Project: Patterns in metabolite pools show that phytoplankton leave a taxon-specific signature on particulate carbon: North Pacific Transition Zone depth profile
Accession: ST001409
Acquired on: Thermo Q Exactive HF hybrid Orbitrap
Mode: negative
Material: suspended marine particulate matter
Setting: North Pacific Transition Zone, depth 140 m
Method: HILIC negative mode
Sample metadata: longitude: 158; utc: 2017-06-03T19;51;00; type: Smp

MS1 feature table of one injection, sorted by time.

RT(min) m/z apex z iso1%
10.96 551.995 1.3e5 - -
10.96 659.999 1.3e5 - -
10.96 658.668 1.2e5 - -
10.96 692.005 1.2e5 - -
10.96 550.663 1.1e5 - -
10.96 660.664 1.1e5 - -
10.96 732.002 1.1e5 - -
10.96 836.508 1.1e5 2 154
10.96 675.669 8.7e4 - -
10.96 658.002 8.7e4 - -
10.96 800.674 8.7e4 - -
10.96 661.330 8.4e4 - -
10.96 275.481 8.1e4 - -
10.96 802.006 8.1e4 - -
10.96 643.662 7.9e4 - -
10.96 553.992 7.8e4 - -
10.96 463.656 7.7e4 - -
10.96 604.997 7.7e4 - -
10.96 730.670 7.6e4 - -
10.96 764.675 7.4e4 - -
10.96 840.669 7.4e4 3 91
10.96 624.662 7.1e4 - -
10.96 698.662 6.8e4 - -
10.96 482.655 6.7e4 - -
10.96 406.991 6.7e4 - -
10.96 502.320 6.4e4 - -
10.96 642.996 6.3e4 - -
10.96 768.003 6.2e4 - -
10.96 447.320 6.2e4 - -
10.96 703.502 6.2e4 - -
10.96 408.655 6.2e4 - -
10.96 519.322 6.1e4 - -
10.96 606.995 6.1e4 - -
10.96 819.674 6.1e4 - -
10.96 800.010 6.0e4 - -
10.96 675.003 5.8e4 - -
10.96 461.659 5.4e4 - -
10.96 141.972 5.1e4 - -
10.96 534.991 5.0e4 - -
10.96 821.004 4.7e4 - -
10.96 357.482 4.5e4 - -
10.96 128.919 4.4e4 - -
10.96 750.334 4.2e4 - -
10.96 521.984 4.2e4 - -
10.96 495.663 4.2e4 - -
10.96 84.950 4.0e4 - -
10.96 691.306 3.3e4 - -
10.96 822.336 3.1e4 - -
10.96 590.659 2.9e4 - -
10.96 625.326 2.5e4 - -
10.97 110.916 1.9e5 - -
10.97 444.656 1.3e5 - -
10.97 783.007 1.3e5 - -
10.97 553.326 1.3e5 - -
10.97 835.345 1.0e5 - -
10.97 640.999 9.5e4 - -
10.97 481.324 9.5e4 - -
10.97 518.657 9.5e4 - -
10.97 730.003 9.4e4 - -
10.97 641.665 8.6e4 - -
10.97 429.652 6.3e4 - -
10.97 838.340 6.2e4 - -
10.97 430.316 6.0e4 - -
10.97 786.334 5.7e4 - -
10.97 607.662 5.6e4 - -
10.97 130.916 5.0e4 - -
10.97 781.675 4.6e4 - -
10.97 549.998 4.5e4 - -
10.97 622.666 4.4e4 - -
10.97 835.511 4.3e4 - -
10.97 447.985 3.8e4 - -
10.97 804.670 3.5e4 - -
10.97 872.677 3.4e4 - -
10.97 390.987 3.4e4 - -
10.97 164.839 3.2e4 - -
10.97 424.992 2.8e4 - -
10.97 93.922 2.8e4 - -
10.99 381.488 2.0e5 - -
10.99 146.966 1.4e5 - -
10.99 445.322 1.1e5 - -
10.99 588.661 7.8e4 - -
10.99 425.657 7.3e4 - -
10.99 328.983 4.7e4 - -
10.99 443.325 4.5e4 - -
10.99 130.504 4.2e4 - -
10.99 818.342 3.6e4 - -
10.99 391.654 3.3e4 - -
11.00 332.479 1.9e5 - -
11.00 729.338 7.1e4 - -
11.00 586.664 6.6e4 - -
11.00 409.322 5.9e4 - -
11.00 662.661 3.2e4 - -
11.02 677.667 7.0e4 - -
11.02 333.477 6.1e4 - -
11.02 555.323 4.3e4 - -
11.02 130.809 4.1e4 - -
11.02 567.000 3.6e4 - -
11.02 691.972 2.7e4 - -
11.02 130.966 2.6e4 - -
11.02 88.969 2.2e4 - -
11.03 435.490 1.8e5 - -
11.03 465.985 1.3e5 - -
11.03 434.491 1.2e5 - -
11.03 517.325 1.0e5 - -
11.03 767.336 9.7e4 - -
11.03 300.984 9.7e4 - -
11.03 834.013 8.0e4 - -
11.03 439.484 6.7e4 - -
11.03 587.995 6.6e4 - -
11.03 493.486 6.4e4 - -
11.03 695.000 5.4e4 - -
11.03 356.484 4.9e4 - -
11.03 759.501 4.3e4 - -
11.03 839.671 3.8e4 - -
11.03 784.673 3.1e4 - -
11.03 128.967 2.5e4 - -
11.03 70.913 1.8e4 - -
11.05 490.490 2.5e5 - -
11.05 353.988 2.2e5 - -
11.05 466.984 2.0e5 - -
11.05 252.974 1.9e5 - -
11.05 491.489 1.9e5 - -
11.05 595.499 1.8e5 - -
11.05 624.995 1.7e5 - -
11.05 622.000 1.6e5 - -
11.05 542.495 1.5e5 - -
11.05 839.006 1.5e5 - -
11.05 543.494 1.3e5 - -
11.05 176.952 1.3e5 - -
11.05 544.492 1.1e5 - -
11.05 545.491 8.6e4 - -
11.05 784.005 7.7e4 - -
11.05 403.945 6.4e4 - -
11.05 233.950 6.3e4 - -
11.05 782.007 6.0e4 - -
11.05 404.943 6.0e4 - -
11.05 756.505 5.5e4 - -
11.05 274.483 5.3e4 - -
11.05 676.003 4.9e4 - -
11.05 329.982 4.5e4 - -
11.05 732.999 3.7e4 - -
11.05 198.970 2.2e4 - -
11.06 468.981 6.6e4 - -
11.06 100.970 5.0e4 - -
11.08 94.924 2.8e5 - -
11.10 126.903 4.4e5 - -
11.10 138.920 4.2e5 - -
11.10 208.843 3.3e5 - -
11.10 214.859 2.9e5 - -
11.10 204.849 2.7e5 - -
11.10 112.985 2.3e5 - -
11.10 212.862 2.2e5 - -
11.10 216.856 1.5e5 - -
11.10 60.980 1.2e5 - -
11.10 196.065 9.5e4 - -
11.11 246.058 3.9e5 - -
11.11 172.911 2.3e5 - -
11.11 142.916 2.2e5 - -
11.11 169.917 2.0e5 - -
11.11 171.914 1.9e5 - -
11.11 228.904 1.8e5 - -
11.11 226.907 1.7e5 - -
11.11 184.894 8.4e4 - -
11.11 212.906 8.2e4 - -
11.11 214.904 7.8e4 - -
11.11 229.905 6.7e4 - -
11.11 162.839 6.0e4 - -
11.13 134.894 3.5e5 - -
11.13 169.833 3.3e5 - -
11.13 167.836 2.6e5 - -
11.13 197.808 1.5e5 - -
11.13 171.831 1.4e5 - -
11.13 138.859 1.3e5 - -
11.13 195.811 1.2e5 - -
11.13 230.902 4.9e4 - -
11.13 160.841 4.4e4 - -
11.14 142.916 3.3e5 - -
11.14 100.970 2.3e5 - -
11.14 116.906 1.5e5 - -
11.14 168.836 9.3e4 - -
11.16 60.982 3.4e5 - -
11.16 140.918 3.2e5 - -
11.16 178.815 2.1e5 - -
11.16 155.059 2.1e5 - -
11.16 170.833 1.4e5 - -
11.16 148.949 5.0e4 - -
11.17 96.986 8.7e4 - -
11.17 129.091 7.5e4 - -
11.19 99.969 3.0e5 - -
11.19 209.942 1.6e5 - -
11.19 118.903 1.5e5 - -
11.19 61.036 1.3e5 - -
11.19 96.951 7.9e4 - -
11.19 97.215 6.7e4 - -
11.19 96.724 5.3e4 - -
11.20 60.948 1.7e5 - -
11.20 176.817 1.5e5 - -
11.22 166.927 1.2e5 - -
11.22 117.018 1.1e5 - -
11.22 311.898 1.1e5 - -
11.22 211.939 1.0e5 - -
11.22 95.975 8.7e4 - -
11.23 208.941 3.2e5 - -
11.23 61.009 1.2e5 - -
11.23 206.952 8.9e4 - -
11.25 116.934 2.6e5 - -
11.25 115.003 2.0e5 - -
11.25 61.027 1.9e5 - -
11.25 154.944 1.8e5 - -
11.25 227.570 1.5e5 - -
11.25 60.869 1.4e5 - -
11.25 135.006 9.6e4 - -
11.25 212.936 8.3e4 - -
11.26 101.959 9.1e4 - -
11.28 151.950 4.5e5 - -
11.28 122.951 3.1e5 - -
11.28 108.936 2.5e5 - -
11.28 153.948 2.5e5 - -
11.28 95.957 2.3e5 - -
11.28 160.896 7.7e4 - -
11.28 119.037 5.6e4 - -
11.28 158.008 5.5e4 - -
11.29 96.954 2.4e5 - -
11.29 257.939 1.2e5 - -
11.29 170.996 1.1e5 - -
11.29 121.955 9.0e4 - -
11.31 132.056 3.6e5 - -
11.31 210.938 2.4e5 - -
11.31 250.963 6.1e4 - -
11.32 136.891 9.8e4 - -
11.35 128.032 2.6e5 - -
11.35 168.925 6.1e4 - -
11.37 96.918 9.1e4 - -
11.37 172.830 7.6e4 - -
11.38 61.010 1.1e5 - -
11.38 180.813 1.0e5 - -
11.40 60.870 4.2e5 - -
11.40 61.002 3.6e5 - -
11.40 248.054 1.6e5 - -
11.40 81.045 1.1e5 - -
11.40 158.008 6.0e4 - -
11.43 178.945 1.5e5 - -
11.43 121.051 1.3e5 - -
11.44 157.015 1.1e5 - -
11.44 255.924 8.0e4 - -
11.44 126.903 7.2e4 - -
11.44 302.036 5.6e4 - -
11.46 162.976 8.8e4 - -
11.47 112.998 1.2e5 - -
11.47 159.067 9.4e4 - -
11.47 93.008 8.4e4 - -
11.47 72.992 8.0e4 - -
11.47 147.067 6.9e4 - -
11.49 109.040 3.9e5 - -
11.49 132.056 3.6e5 - -
11.49 145.051 3.3e5 - -
11.49 91.029 2.2e5 - -
11.49 92.024 2.0e5 - -
11.49 61.004 1.9e5 - -
11.49 136.051 1.4e5 - -
11.49 148.051 1.4e5 - -
11.49 134.035 1.4e5 - -
11.49 105.045 1.4e5 - -
11.49 171.067 1.4e5 - -
11.49 130.040 1.4e5 - -
11.49 90.009 1.1e5 - -
11.49 110.035 1.0e5 - -
11.49 95.024 9.9e4 - -
11.49 107.024 9.1e4 - -
11.49 82.040 8.7e4 - -
11.49 147.029 7.7e4 - -
11.50 163.062 1.7e5 - -
11.50 120.056 1.0e5 - -
11.50 310.898 8.3e4 - -
11.50 76.997 7.1e4 - -
11.52 175.031 7.0e4 - -
11.53 60.957 1.6e5 - -
11.53 311.898 8.6e4 - -
11.53 137.940 5.0e4 - -
11.55 227.567 1.2e5 - -
11.55 145.061 1.2e5 - -
11.56 171.831 8.8e4 - -
11.58 184.007 9.3e4 - -
11.58 95.979 8.4e4 - -
11.58 168.925 6.1e4 - -
11.62 61.017 3.3e5 - -
11.62 375.119 2.3e5 - -
11.62 61.998 1.4e5 - -
11.62 123.055 1.3e5 - -
11.62 82.040 1.0e5 - -
11.62 136.979 9.8e4 - -
11.62 170.833 9.3e4 - -
11.62 134.984 6.8e4 - -
11.64 130.888 2.6e5 - -
11.64 134.986 7.4e4 - -
11.65 391.124 3.4e5 - -
11.65 352.146 2.6e5 - -
11.65 388.123 2.1e5 - -
11.65 61.027 2.1e5 - -
11.65 249.971 1.2e5 - -
11.65 158.008 1.1e5 - -
11.65 76.969 8.0e4 - -
11.67 180.942 1.1e5 - -
11.68 60.870 4.3e5 - -
11.68 129.091 1.1e5 - -
11.68 341.109 5.9e4 - -
11.70 237.125 6.5e4 - -
11.71 82.029 1.3e5 - -
11.71 170.996 8.7e4 - -
11.71 61.006 8.3e4 - -
11.73 98.024 9.4e4 - -
11.73 83.993 8.1e4 - -
11.74 100.984 9.0e4 - -
11.76 83.024 4.5e5 - -
11.76 145.051 2.6e5 - -
11.76 86.024 1.2e5 - -
11.76 123.055 1.1e5 - -
11.76 60.977 9.9e4 - -
11.76 137.940 7.2e4 - -
11.77 249.977 2.9e5 - -
11.80 61.009 1.5e5 - -
11.80 225.796 7.0e4 - -
11.82 85.028 9.1e4 - -
11.82 311.399 8.7e4 - -
11.82 177.078 8.5e4 - -
11.82 162.893 6.7e4 - -
11.83 171.138 9.2e4 - -
11.83 157.997 7.6e4 - -
11.85 111.926 2.7e5 - -
11.85 131.035 2.5e5 - -
11.85 148.051 2.3e5 - -
11.85 118.040 2.1e5 - -
11.85 133.051 2.1e5 - -
11.85 157.051 1.9e5 - -
11.85 122.035 1.7e5 - -
11.85 121.051 1.2e5 - -
11.86 311.897 1.5e5 - -
11.86 89.023 1.3e5 - -
11.86 350.868 1.2e5 - -
11.86 134.985 8.3e4 - -
11.88 134.035 1.5e5 - -
11.88 65.013 1.3e5 - -
11.88 136.051 1.3e5 - -
11.88 95.024 1.1e5 - -
11.89 206.952 1.4e5 - -
11.89 107.024 8.7e4 - -
11.92 61.003 2.8e5 - -
11.92 218.970 1.0e5 - -
11.94 129.018 1.2e5 - -
11.95 83.993 1.3e5 - -
11.95 192.977 6.0e4 - -
11.97 175.031 7.3e4 - -
11.98 81.045 9.6e4 - -
11.98 158.008 7.4e4 - -
12.01 170.996 7.7e4 - -
12.01 157.000 6.5e4 - -
12.03 60.974 1.3e5 - -
12.03 138.859 6.6e4 - -
12.04 129.091 1.3e5 - -
12.04 180.813 8.6e4 - -
12.06 146.045 2.9e5 - -
12.07 100.985 9.5e4 - -
12.07 312.898 6.2e4 - -
12.10 61.009 1.6e5 - -
12.12 225.796 9.5e4 - -
12.13 174.889 3.3e5 - -
12.13 94.963 7.5e4 - -
12.15 98.024 9.1e4 - -
12.15 86.024 7.6e4 - -
12.16 61.010 1.6e5 - -
12.18 184.007 9.8e4 - -
12.18 134.960 8.9e4 - -
12.19 101.035 1.1e5 - -
12.19 175.031 9.2e4 - -
12.19 157.997 8.2e4 - -
12.21 147.029 1.1e5 - -
12.22 216.830 1.3e5 - -
12.22 103.998 1.3e5 - -
12.24 96.953 1.7e5 - -
12.24 171.139 1.2e5 - -
12.27 121.029 4.2e5 - -
12.27 257.939 9.5e4 - -
12.28 391.022 1.4e5 - -
12.28 60.977 1.1e5 - -
12.28 250.963 7.2e4 - -
12.30 92.024 1.3e5 - -
12.30 100.985 9.7e4 - -
12.30 211.939 6.2e4 - -
12.31 145.051 2.1e5 - -
12.31 61.007 1.0e5 - -
12.33 61.036 2.4e5 - -
12.33 129.055 1.7e5 - -
12.33 350.868 1.1e5 - -
12.33 134.985 1.0e5 - -
12.34 352.045 1.6e5 - -
12.34 227.572 1.4e5 - -
12.34 194.970 7.7e4 - -
12.36 158.008 7.4e4 - -
12.37 61.006 2.1e5 - -
12.37 96.953 1.5e5 - -
